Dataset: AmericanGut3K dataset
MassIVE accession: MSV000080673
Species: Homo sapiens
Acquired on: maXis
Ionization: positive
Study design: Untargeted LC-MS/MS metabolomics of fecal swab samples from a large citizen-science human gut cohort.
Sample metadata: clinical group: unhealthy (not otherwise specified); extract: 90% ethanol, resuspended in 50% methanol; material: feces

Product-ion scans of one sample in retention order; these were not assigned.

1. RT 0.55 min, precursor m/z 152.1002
152.1006	11
136.0146	6
135.0277	14
134.0928	4
134.0607	5
129.0173	6
128.0201	5
123.0432	4
110.0799	5
110.0395	10
102.9488	7
94.9936	4
94.9145	6
90.0636	10
89.0596	100

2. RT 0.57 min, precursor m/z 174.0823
174.0824	100
156.0617	8
154.9995	9
149.9383	6
147.1092	7
140.0734	8
129.1060	7
101.0034	9
98.0608	7

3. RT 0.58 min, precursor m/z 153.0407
153.0428	100
148.9930	6
137.0166	5
136.0527	8
136.0351	4
129.1018	10
127.0104	10
126.0598	4
112.0888	6
111.0662	4
109.9424	5
104.0708	6
89.0595	5

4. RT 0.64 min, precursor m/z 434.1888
434.1845	100
374.1659	7
327.0500	9
303.0344	11
289.9695	7
289.1572	8
240.1676	7
231.8633	7
221.0756	9
210.1572	9
202.0712	8
201.0672	7
190.0126	7
189.0407	7
170.9948	8
169.0932	8
152.9795	10
137.0438	18

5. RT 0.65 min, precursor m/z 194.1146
170.9722	17
169.9621	17
153.0189	14
152.9718	41
136.0774	33
133.0831	13
127.0916	19
122.0585	17
107.0101	20
101.0569	33
96.0455	100
85.0628	18

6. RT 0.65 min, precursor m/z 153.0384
153.0401	100
136.0461	8
136.0137	10
135.0314	17
134.9381	5
134.0940	14
131.0892	5
125.0529	6
111.0125	8
109.0262	6
109.0007	8
89.0619	20

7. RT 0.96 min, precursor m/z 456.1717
456.1679	100
438.1722	8
430.0684	12
427.6620	17
352.9978	7
333.8791	12
316.1496	8
256.9249	9
228.9057	8
193.8971	12
185.1264	11
173.0960	13
163.0880	7
148.0621	15
134.0682	8
83.0495	9

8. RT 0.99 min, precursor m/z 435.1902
435.1935	100
417.1816	8
416.1771	14
393.1906	10
392.1738	22
347.1474	11
323.1508	20
306.1290	15
291.2011	8
277.1620	8
257.1992	13
201.0645	32
198.1586	10
173.0748	14
169.0985	65
159.0577	12
146.0273	8
127.0856	26

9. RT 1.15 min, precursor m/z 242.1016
242.1020	100
227.0922	8
224.0803	6
221.0135	6
218.0106	5
199.0256	4
199.0063	5
197.1289	5
195.0869	5
187.0978	7
186.9669	5
181.0918	7
178.9849	5
178.0523	5
173.0130	8
141.0472	7
121.0999	5
84.0452	6

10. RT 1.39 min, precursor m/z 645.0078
645.0153	100
608.1285	10
574.4240	14
535.9967	12
525.9390	18
383.9711	13
360.9971	15
346.9666	10
336.8950	16
330.0153	12
325.2742	14
115.0442	15

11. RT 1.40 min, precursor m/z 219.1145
217.2014	7
217.1042	100
217.0732	6
203.1827	5
199.1115	5
194.9436	9
174.0889	4
173.1226	6
172.1377	8
163.0276	6
160.9884	11
156.9796	7
135.0484	9
131.0536	10
130.0471	7
128.0682	7
107.9175	7
95.8564	7

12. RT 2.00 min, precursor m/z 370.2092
370.2097	100
359.2525	7
338.3946	6
331.1228	10
325.1908	7
318.7922	6
307.9926	6
306.2080	6
246.1317	7
197.0600	7
188.1530	8
150.0907	8
132.0712	14
127.0732	7
118.9414	7
116.0697	8
114.0570	16
86.0579	10
